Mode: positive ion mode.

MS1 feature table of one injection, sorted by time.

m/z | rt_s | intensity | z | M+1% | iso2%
145.104 | 430 | 1.3e1 | - | - | -
239.183 | 431 | 4.1e1 | - | - | -
775.289 | 431 | 2.1e1 | - | - | -
160.118 | 431 | 1.7e1 | - | - | -
267.068 | 431 | 5.1e1 | - | - | -
399.184 | 431 | 1.7e1 | - | - | -
194.575 | 431 | 1.3e1 | - | - | -
112.015 | 434 | 3.7e1 | - | - | -
186.958 | 435 | 4.8e1 | 1 | 10 | -
143.958 | 435 | 1.9e1 | - | - | -
115.968 | 436 | 2.5e1 | - | - | -
661.271 | 436 | 1.2e1 | - | - | -
169.979 | 437 | 1.8e1 | - | - | -
184.984 | 437 | 1.7e1 | - | - | -
171.994 | 438 | 1.7e1 | - | - | -
1461.609 | 439 | 1.9e1 | - | - | -
626.069 | 439 | 1.5e1 | - | - | -
139.984 | 439 | 1.7e1 | - | - | -
102.016 | 440 | 1.6e1 | - | - | -
141.960 | 441 | 4.5e1 | - | - | -
331.074 | 441 | 2.5e1 | - | - | -
113.964 | 442 | 6.7e1 | - | - | -
158.004 | 442 | 3.4e1 | - | - | -
112.961 | 443 | 1.8e1 | - | - | -
226.181 | 443 | 3.8e1 | - | - | -
154.990 | 443 | 2.1e1 | - | - | -
130.007 | 444 | 1.6e1 | - | - | -
113.015 | 444 | 1.2e1 | - | - | -
396.222 | 445 | 4.2e1 | - | - | -
473.131 | 445 | 3.8e1 | - | - | -
432.104 | 445 | 3.0e1 | - | - | -
110.019 | 445 | 2.2e1 | - | - | -
115.964 | 445 | 2.1e1 | - | - | -
231.044 | 445 | 2.5e1 | - | - | -
401.167 | 446 | 2.3e1 | - | - | -
171.997 | 446 | 1.3e1 | - | - | -
112.956 | 448 | 1.4e1 | - | - | -
100.509 | 448 | 1.6e1 | - | - | -
154.994 | 449 | 1.6e1 | - | - | -
186.960 | 449 | 4.7e1 | - | - | -
